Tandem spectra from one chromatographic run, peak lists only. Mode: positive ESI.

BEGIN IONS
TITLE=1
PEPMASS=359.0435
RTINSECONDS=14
269.048 100
359.044 70
301.039 40
199.991 39
204.024 33
255.033 25
132.004 25
257.048 21
146.019 15
243.033 12
126.974 10
270.050 9
226.006 8
315.055 8
287.060 8
175.046 8
189.063 6
302.042 6
END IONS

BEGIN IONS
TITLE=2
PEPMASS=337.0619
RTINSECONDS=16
337.062 100
279.056 64
204.024 58
132.003 50
146.019 37
203.077 28
175.045 25
178.009 23
233.050 23
261.046 14
138.052 12
160.035 10
221.051 8
217.057 8
189.060 8
247.064 7
235.067 7
280.059 7
END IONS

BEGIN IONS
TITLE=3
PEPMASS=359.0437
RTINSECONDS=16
269.049 100
359.044 50
301.036 42
199.991 39
204.024 32
132.003 30
257.047 24
255.032 22
126.974 10
175.045 9
287.058 9
146.019 9
243.033 8
189.062 8
178.009 7
270.051 6
226.009 6
134.019 5
END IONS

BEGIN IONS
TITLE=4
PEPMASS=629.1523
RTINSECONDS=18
337.062 100
338.066 13
315.080 11
END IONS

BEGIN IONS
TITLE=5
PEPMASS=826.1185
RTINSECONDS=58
622.029 100
188.071 35
205.099 15
623.031 14
189.074 4
END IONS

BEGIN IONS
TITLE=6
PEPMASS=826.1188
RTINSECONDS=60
622.029 100
188.070 31
205.097 17
623.032 12
189.073 5
END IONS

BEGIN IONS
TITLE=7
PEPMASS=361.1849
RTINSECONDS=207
361.183 100
154.122 13
318.194 4
93.071 3
155.127 3
END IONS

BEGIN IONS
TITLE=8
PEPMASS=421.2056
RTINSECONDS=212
421.205 100
331.220 11
313.207 5
END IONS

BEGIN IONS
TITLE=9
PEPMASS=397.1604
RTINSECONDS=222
397.161 100
361.184 4
115.963 1
END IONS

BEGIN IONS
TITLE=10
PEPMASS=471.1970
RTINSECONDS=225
471.198 100
156.076 7
435.219 7
156.012 4
353.089 4
108.044 3
436.222 3
END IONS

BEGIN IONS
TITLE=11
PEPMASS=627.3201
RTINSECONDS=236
627.318 100
624.037 40
542.011 8
569.309 7
625.029 7
623.044 6
570.317 5
477.987 4
END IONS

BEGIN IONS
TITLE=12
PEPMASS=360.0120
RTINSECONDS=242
100.989 100
338.914 93
207.056 88
183.080 81
END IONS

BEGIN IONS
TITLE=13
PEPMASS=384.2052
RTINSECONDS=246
384.203 100
295.195 12
89.060 9
207.056 8
133.083 8
313.203 8
293.090 7
END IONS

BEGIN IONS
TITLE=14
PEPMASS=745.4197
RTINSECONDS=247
745.419 100
558.024 2
706.010 2
429.176 2
END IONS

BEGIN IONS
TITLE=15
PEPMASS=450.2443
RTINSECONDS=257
450.244 100
447.237 10
221.153 6
447.737 6
133.086 3
177.111 3
321.124 2
304.190 2
257.176 2
425.226 2
436.274 2
233.073 2
END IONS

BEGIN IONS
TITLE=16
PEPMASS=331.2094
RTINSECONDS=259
331.209 100
329.193 13
226.087 2
285.121 2
240.106 1
END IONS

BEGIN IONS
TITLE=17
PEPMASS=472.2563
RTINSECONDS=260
472.257 100
469.247 6
469.752 4
133.086 3
89.061 3
262.127 2
447.234 2
298.971 1
306.155 1
470.738 1
END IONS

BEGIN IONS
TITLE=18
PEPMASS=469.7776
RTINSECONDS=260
133.085 100
467.224 77
166.095 73
103.037 56
468.264 56
END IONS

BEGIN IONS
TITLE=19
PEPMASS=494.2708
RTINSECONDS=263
494.270 100
491.157 27
492.164 9
492.294 7
332.221 5
491.760 5
491.264 5
133.084 4
453.190 3
257.189 2
469.246 2
349.028 2
455.168 2
END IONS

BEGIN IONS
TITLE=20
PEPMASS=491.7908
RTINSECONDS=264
489.163 100
490.168 20
453.186 10
455.184 5
END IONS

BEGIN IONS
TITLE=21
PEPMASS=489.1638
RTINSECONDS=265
489.162 100
453.187 6
455.185 3
END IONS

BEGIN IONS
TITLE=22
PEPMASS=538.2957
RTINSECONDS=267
538.296 100
536.290 2
89.059 2
535.292 2
535.785 2
133.085 1
135.082 1
209.122 1
166.093 1
END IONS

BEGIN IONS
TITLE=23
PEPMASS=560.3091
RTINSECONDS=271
560.309 100
387.213 10
557.300 8
557.816 5
199.026 4
89.059 3
196.090 3
80.948 3
END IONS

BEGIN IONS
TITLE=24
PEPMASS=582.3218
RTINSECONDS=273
582.323 100
579.314 3
89.060 3
133.090 2
181.083 2
END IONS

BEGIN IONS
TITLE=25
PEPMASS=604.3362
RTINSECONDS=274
604.335 100
601.327 4
601.828 2
177.110 2
133.089 2
END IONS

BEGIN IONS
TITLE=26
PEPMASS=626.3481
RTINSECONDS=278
623.033 100
624.033 26
541.007 11
626.349 8
559.014 4
478.992 4
END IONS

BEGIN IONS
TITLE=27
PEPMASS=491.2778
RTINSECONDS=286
346.241 100
133.086 83
287.125 32
474.270 29
475.294 28
209.114 28
END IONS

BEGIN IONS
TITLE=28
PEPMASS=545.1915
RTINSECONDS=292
545.190 100
509.214 9
369.167 7
323.165 6
387.176 6
262.125 3
543.297 3
326.185 3
370.164 3
367.187 3
188.101 2
325.177 2
END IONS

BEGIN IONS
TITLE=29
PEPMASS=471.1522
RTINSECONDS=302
471.153 100
435.178 10
399.206 2
END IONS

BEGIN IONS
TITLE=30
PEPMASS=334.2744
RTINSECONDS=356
316.265 100
334.273 77
317.269 19
288.271 14
90.976 6
END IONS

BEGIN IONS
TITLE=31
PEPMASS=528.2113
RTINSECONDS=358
355.188 100
309.183 45
287.201 27
356.193 15
205.122 13
485.217 11
191.108 11
245.153 7
463.235 6
288.205 6
310.186 5
141.019 4
END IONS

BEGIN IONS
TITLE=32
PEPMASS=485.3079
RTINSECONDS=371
485.308 100
483.292 4
242.134 2
END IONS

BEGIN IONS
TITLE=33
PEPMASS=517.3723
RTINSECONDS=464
517.370 100
446.232 10
343.223 7
447.233 5
165.089 4
END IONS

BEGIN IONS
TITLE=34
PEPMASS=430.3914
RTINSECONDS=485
311.295 100
312.299 21
80.949 11
430.388 7
145.105 5
END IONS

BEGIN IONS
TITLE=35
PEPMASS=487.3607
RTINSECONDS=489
487.360 100
375.174 10
319.108 7
263.046 4
376.175 4
305.157 3
221.032 2
151.145 2
331.216 2
END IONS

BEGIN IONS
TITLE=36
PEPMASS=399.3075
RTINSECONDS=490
399.308 100
343.221 13
311.296 7
END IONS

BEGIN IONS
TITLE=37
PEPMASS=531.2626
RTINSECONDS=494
531.263 100
361.234 5
375.176 5
197.081 2
253.109 2
303.187 2
223.098 1
319.103 1
431.233 1
137.057 1
END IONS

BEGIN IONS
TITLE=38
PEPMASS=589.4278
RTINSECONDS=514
589.429 100
587.553 19
345.239 7
123.043 6
346.240 5
END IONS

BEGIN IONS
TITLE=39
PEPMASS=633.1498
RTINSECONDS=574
633.150 100
357.068 11
223.063 7
356.072 6
355.069 4
299.059 4
225.059 3
184.893 2
286.009 2
361.033 2
631.481 2
287.007 2
123.042 2
301.056 2
227.040 2
431.081 1
373.093 1
208.034 1
END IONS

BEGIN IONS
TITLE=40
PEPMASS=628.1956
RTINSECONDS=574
355.070 100
223.063 40
356.072 34
299.065 31
285.011 26
357.066 24
359.031 24
225.044 21
281.052 21
371.100 16
341.022 15
286.011 12
266.999 10
300.060 10
372.107 8
149.043 8
297.084 6
207.033 6
END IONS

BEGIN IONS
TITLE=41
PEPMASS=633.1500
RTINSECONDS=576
633.151 100
355.066 10
357.070 9
283.266 7
283.053 5
225.039 5
223.070 5
361.018 5
END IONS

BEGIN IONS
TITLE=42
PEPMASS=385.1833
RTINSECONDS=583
123.042 100
255.122 91
237.109 58
92.055 56
184.886 48
END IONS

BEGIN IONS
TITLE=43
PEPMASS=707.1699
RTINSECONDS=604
707.169 100
357.066 9
356.068 5
223.063 5
361.027 4
355.068 4
299.061 3
358.070 3
301.059 3
431.091 3
360.037 3
224.065 2
267.001 2
227.042 2
123.042 2
225.049 2
359.027 2
287.009 2
END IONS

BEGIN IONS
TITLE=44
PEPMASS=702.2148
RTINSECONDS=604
355.069 100
359.029 43
223.065 35
371.102 34
299.061 34
356.069 30
285.007 21
429.091 20
341.018 15
225.043 15
360.031 13
357.068 13
281.054 12
266.999 11
372.100 10
430.091 9
297.084 9
342.017 9
END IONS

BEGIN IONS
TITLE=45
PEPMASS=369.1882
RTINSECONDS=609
123.041 100
285.013 69
309.129 67
284.302 63
283.268 57
179.104 56
153.092 52
209.074 50
END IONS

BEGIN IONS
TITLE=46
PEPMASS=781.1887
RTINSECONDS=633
781.189 100
355.068 7
299.061 7
357.065 7
356.069 6
361.026 5
223.064 4
301.059 4
123.041 3
300.064 3
225.063 3
358.063 3
224.065 3
431.082 3
373.098 3
281.050 3
283.046 3
360.034 3
END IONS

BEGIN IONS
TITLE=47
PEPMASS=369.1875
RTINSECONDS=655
123.041 100
183.064 93
237.107 92
209.077 84
223.095 70
102.093 66
181.082 60
116.109 57
179.111 53
279.119 52
285.015 50
279.155 48
END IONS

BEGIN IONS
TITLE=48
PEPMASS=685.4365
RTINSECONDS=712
685.437 100
685.308 1
END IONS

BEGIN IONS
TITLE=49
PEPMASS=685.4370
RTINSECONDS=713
685.436 100
END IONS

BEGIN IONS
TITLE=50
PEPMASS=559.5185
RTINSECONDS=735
559.518 100
123.041 11
195.098 7
181.084 6
137.058 5
209.077 4
197.080 4
313.163 4
221.113 3
557.463 3
237.112 3
557.420 3
223.092 3
265.111 3
252.132 2
219.100 2
557.250 2
195.063 2
END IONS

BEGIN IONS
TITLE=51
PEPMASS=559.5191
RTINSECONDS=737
559.517 100
123.040 8
557.492 7
557.294 5
255.121 5
223.093 4
163.072 4
235.131 3
295.154 3
557.382 3
147.006 3
283.114 3
139.074 3
107.966 3
309.168 3
179.105 3
237.113 3
195.099 3
END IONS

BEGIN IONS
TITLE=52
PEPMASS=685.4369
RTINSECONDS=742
685.439 100
311.148 16
267.117 12
223.096 12
181.084 10
683.448 9
123.042 9
209.078 9
255.119 9
329.159 9
239.092 7
381.194 7
295.150 7
265.140 7
325.123 6
197.080 6
339.144 6
195.100 6
END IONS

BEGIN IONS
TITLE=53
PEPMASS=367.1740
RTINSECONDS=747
237.112 100
123.042 94
181.084 81
183.066 74
223.096 69
179.105 68
221.113 61
193.084 59
235.135 57
179.067 56
121.063 51
195.100 49
209.077 45
251.125 43
307.152 41
365.163 40
80.950 39
293.130 37
END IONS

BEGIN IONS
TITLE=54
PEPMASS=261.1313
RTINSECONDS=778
261.131 100
146.076 4
161.097 4
149.061 4
147.078 4
259.116 3
END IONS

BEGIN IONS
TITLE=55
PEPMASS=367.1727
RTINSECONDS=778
181.080 100
365.156 71
209.080 65
123.042 59
309.132 57
237.111 55
223.092 50
193.084 49
221.120 48
184.889 44
183.068 40
309.171 39
121.061 39
293.142 37
251.122 37
197.080 36
165.091 36
137.058 35
END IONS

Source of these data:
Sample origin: Homo sapiens
Acquired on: maXis
Preparation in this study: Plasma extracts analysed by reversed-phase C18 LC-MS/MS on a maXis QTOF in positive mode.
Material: blood plasma
Method: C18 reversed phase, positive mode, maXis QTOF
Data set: ONR - Human-Plasma - QTOF
MassIVE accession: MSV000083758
